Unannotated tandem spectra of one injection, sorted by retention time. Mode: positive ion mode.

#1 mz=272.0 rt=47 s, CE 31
254.9:100 93.1:5

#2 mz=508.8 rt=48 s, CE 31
254.9:100 416.9:23 416.1:10 346.0:8 373.3:8 324.9:5 347.1:4

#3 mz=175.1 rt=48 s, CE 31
112.1:100 129.0:75 157.1:25

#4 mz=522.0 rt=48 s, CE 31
486.7:100 324.9:77 485.9:28 504.6:14 342.8:12

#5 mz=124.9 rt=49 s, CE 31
97.2:100 107.2:71 106.1:24 96.2:19 125.1:18 68.0:17 81.1:16 83.2:10 80.1:7 82.1:6 79.2:5

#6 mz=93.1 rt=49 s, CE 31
75.2:100 57.1:9

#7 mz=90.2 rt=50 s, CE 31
72.1:100 62.0:77 73.2:10 60.9:7 60.1:5

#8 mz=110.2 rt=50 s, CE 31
93.1:100 82.2:6

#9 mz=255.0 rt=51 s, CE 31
123.2:100

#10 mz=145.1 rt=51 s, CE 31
85.1:100 127.1:63 99.0:9 86.1:6 103.2:5

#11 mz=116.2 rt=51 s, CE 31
70.1:100

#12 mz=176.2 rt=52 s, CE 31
130.1:100 134.1:17 159.1:16 131.1:12 112.1:9 158.1:7 129.0:7 71.2:6 117.0:5 157.2:4

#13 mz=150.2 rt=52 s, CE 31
150.2:100 132.2:62 133.2:43 123.2:30 131.1:30 90.2:22 103.3:8 114.1:8 104.1:7 109.1:6 107.1:5 121.1:5 87.1:4 102.2:3 122.2:3 135.4:3 99.2:3 73.6:3 78.0:3 94.4:3

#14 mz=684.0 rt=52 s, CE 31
486.6:100 666.5:43 648.5:36 324.9:26 428.8:18 341.1:15 504.6:5 667.1:5 342.6:4

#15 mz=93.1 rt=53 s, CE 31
75.2:100 57.1:7

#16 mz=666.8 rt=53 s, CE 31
586.1:100 325.0:65 647.4:65 534.4:62 649.8:50 532.2:47 223.5:44 613.2:37 576.4:30 416.1:30 630.4:28 463.9:25 602.2:22 648.2:22 250.8:22 400.3:21 523.5:17 563.1:10 485.2:8 506.3:8

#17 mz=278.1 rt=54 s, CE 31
260.1:100

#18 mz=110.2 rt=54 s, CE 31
93.1:100 82.1:10 83.2:8 67.1:6

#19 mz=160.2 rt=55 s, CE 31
101.1:100 60.1:72 83.0:6 102.2:5

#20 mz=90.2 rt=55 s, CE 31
72.1:100 62.1:47 61.4:21 73.1:6 60.6:6

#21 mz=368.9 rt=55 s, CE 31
359.8:100 337.8:32 189.0:18 161.2:8 350.6:5

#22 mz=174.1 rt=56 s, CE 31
114.1:100 155.8:14 70.1:6

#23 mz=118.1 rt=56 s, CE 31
72.1:100

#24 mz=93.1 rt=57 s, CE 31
75.1:100 57.1:23

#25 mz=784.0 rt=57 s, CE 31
324.9:100 486.8:80 486.0:23 648.8:18 666.9:7 288.9:6 271.0:5 504.2:5 504.9:4

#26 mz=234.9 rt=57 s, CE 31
118.1:100 217.0:7

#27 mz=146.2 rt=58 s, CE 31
128.1:100 87.1:89 104.1:81 129.1:59 86.2:34 85.2:29 127.1:28 60.1:16 99.1:4

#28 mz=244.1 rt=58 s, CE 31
112.2:100

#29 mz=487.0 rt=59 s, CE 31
244.1:100

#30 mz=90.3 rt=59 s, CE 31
72.2:100 61.7:30 73.4:15

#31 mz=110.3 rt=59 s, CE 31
83.1:100 84.0:70 93.0:67 82.2:62 68.2:34 94.1:29 110.0:15 67.3:12 101.1:10 54.9:9 102.2:6 69.2:4

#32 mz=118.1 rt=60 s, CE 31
72.1:100

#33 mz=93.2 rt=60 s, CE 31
75.0:100 57.1:11

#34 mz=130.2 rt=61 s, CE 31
84.1:100 112.1:15

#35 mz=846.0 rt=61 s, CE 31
828.7:100 325.0:54 827.9:54 667.1:49 810.9:48 340.3:34 445.2:28 271.0:26 648.4:21 642.2:13 288.8:8

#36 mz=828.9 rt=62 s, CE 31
486.8:100 810.7:56 324.9:54 729.8:31 661.5:28 649.1:20 666.5:18 731.0:16 784.5:14 289.0:13 763.4:11 473.6:5

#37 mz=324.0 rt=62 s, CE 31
112.1:100

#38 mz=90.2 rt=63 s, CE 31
72.1:100 62.0:58 61.0:13 73.1:8

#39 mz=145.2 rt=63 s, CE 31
85.1:100 127.0:58 86.1:6 99.1:6 103.2:5

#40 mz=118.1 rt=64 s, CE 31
72.1:100

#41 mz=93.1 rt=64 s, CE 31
75.1:100 57.2:13

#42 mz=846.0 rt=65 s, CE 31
810.9:100 666.9:86 828.8:51 827.3:41 325.0:40 816.9:38 786.8:34 229.3:33 270.9:30 772.1:27 510.0:22 641.2:22 731.6:10

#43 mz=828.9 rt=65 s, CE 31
486.4:100 324.9:43 810.7:40 648.9:38 647.9:12 745.8:11 270.9:7 491.8:7 766.9:4 504.8:4 612.6:4

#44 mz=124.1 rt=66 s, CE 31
124.0:100 107.1:5 106.3:2 96.9:1 81.9:1 80.1:1

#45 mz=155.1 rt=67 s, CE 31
137.1:100 138.0:97 108.1:31 109.1:28 107.1:8 136.2:7

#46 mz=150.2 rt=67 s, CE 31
133.1:100 104.1:31

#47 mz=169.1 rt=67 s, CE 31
141.0:100 152.0:26 151.1:13 124.1:5 142.1:5 126.0:5 153.1:4

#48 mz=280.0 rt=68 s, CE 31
262.1:100

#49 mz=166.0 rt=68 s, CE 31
149.0:100

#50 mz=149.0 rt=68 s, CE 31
131.0:100 133.1:28 130.1:24 102.1:9 104.1:9 103.1:4

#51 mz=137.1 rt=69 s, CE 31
137.1:100 119.1:45 81.3:18 95.2:17 100.1:11 94.2:8 108.1:8 65.2:6 90.2:5 73.2:3 101.0:3 110.0:2 91.0:2 93.1:2

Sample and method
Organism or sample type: Rattus norvegicus
Instrument: Thermo Q Exactive Orbitrap
Study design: Study of cerebral metabolite pools in rat brain after acute cocaine injection and after withdrawal following repeated cocaine, compared with controls.
Sample: method: positive mode, reversed phase C18-PFP; material: brain tissue; chromatography: Reversed phase; ACE Excel 2 C18-PFP (100 x 2.1mm, 2um)
Title: Cocaine administration and withdrawal
